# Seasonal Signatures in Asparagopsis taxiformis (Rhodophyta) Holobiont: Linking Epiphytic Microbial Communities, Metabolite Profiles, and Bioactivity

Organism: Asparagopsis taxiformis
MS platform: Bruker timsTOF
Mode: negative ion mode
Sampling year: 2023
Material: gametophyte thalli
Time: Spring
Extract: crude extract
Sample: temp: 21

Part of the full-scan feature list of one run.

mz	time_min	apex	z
204.9136	0.18	1.3e3	-
361.8670	0.27	1.2e3	-
235.9059	0.29	1.3e3	-
143.9156	0.34	1.5e3	-
174.9925	0.34	1.4e3	-
287.1249	0.43	3.9e3	-
155.0464	0.43	3.8e3	-
284.0305	0.46	4.2e3	-
132.0302	0.46	4.2e3	-
198.8686	0.46	3.8e3	-
520.9929	0.49	4.2e3	-
454.8965	0.49	4.1e3	-
277.0061	0.49	4.1e3	-
200.8662	0.49	3.8e3	-
364.7404	0.49	3.7e3	-
238.9939	0.49	3.7e3	-
518.9953	0.49	3.5e3	-
172.0616	0.49	3.4e3	-
317.0555	0.49	2.6e3	-
246.8278	0.52	4.2e3	-
460.8942	0.52	4.0e3	-
529.1637	0.52	3.8e3	-
358.8452	0.52	3.7e3	-
311.0401	0.52	3.6e3	-
456.8980	0.52	3.4e3	-
160.0616	0.52	3.1e3	-
285.0277	0.52	3.0e3	-
280.7144	0.55	3.9e3	-
101.0245	0.55	3.2e3	-
208.9110	0.55	2.9e3	-
235.0825	0.55	2.7e3	-
378.9194	0.58	4.1e3	-
485.0494	0.58	3.7e3	-
189.0079	0.58	3.7e3	-
493.0743	0.58	3.0e3	-
236.9925	0.61	4.1e3	-
501.0268	0.61	2.8e3	-
351.0623	0.61	2.8e3	-
220.9961	0.61	2.8e3	-
344.9996	0.61	2.7e3	-
117.0043	0.61	2.7e3	-
287.0114	0.61	2.4e3	-
132.9823	0.65	3.6e3	-
374.9925	0.65	3.5e3	-
115.0250	0.65	3.1e3	-
344.6751	0.68	3.6e3	-
342.6766	0.68	2.5e3	-
447.7726	0.68	2.3e3	-
392.7662	0.68	1.7e3	-
156.8883	0.71	3.5e3	-
346.9279	0.71	2.9e3	-
154.8905	0.73	2.4e3	-
394.6570	0.73	1.7e3	-
299.8754	0.73	1.4e3	-
223.8705	0.76	2.2e3	-
306.7840	0.76	1.5e3	-
194.9431	0.76	1.5e3	-
356.8447	0.79	2.3e3	-
388.6636	0.79	2.1e3	-
221.8725	0.79	1.8e3	-
217.8469	0.81	1.6e3	-
254.8178	0.84	3.1e3	-
104.9749	0.84	1.5e3	-
213.8510	0.84	1.5e3	-
261.8388	0.84	1.4e3	-
439.6476	0.86	4.1e3	-
215.8488	0.86	2.8e3	-
173.9440	0.86	2.1e3	-
142.9488	0.89	3.6e3	-
442.6427	0.89	2.5e3	-
446.6404	0.91	3.8e3	-
259.8469	0.91	1.4e3	-
563.5537	0.93	3.8e3	-
435.6522	0.93	2.2e3	-
448.6423	0.96	3.2e3	-
263.8353	0.98	1.3e3	-
215.8973	1.07	2.9e3	-
150.9624	1.07	1.6e3	-
213.8995	1.14	2.3e3	-
309.8238	1.19	2.4e3	-
227.8306	1.23	2.0e3	-
130.8906	1.30	2.4e3	-
148.9620	1.32	1.3e3	-
257.8491	1.55	1.4e3	-
218.8717	1.59	1.3e3	-
174.8810	1.63	2.2e3	-
255.2333	1.63	1.3e3	-
398.6547	1.72	1.6e3	-
296.7419	1.81	1.8e3	-
254.7497	1.85	4.0e3	-
180.9224	1.85	1.9e3	-
324.7278	1.87	3.4e3	-
220.9362	1.89	2.2e3	-
218.9391	1.91	2.1e3	-
356.7181	1.93	3.9e3	-
354.7202	1.93	3.2e3	-
221.8725	1.93	1.9e3	-
262.9198	1.93	1.4e3	-
398.7100	1.94	2.4e3	-
264.9187	1.94	1.6e3	-
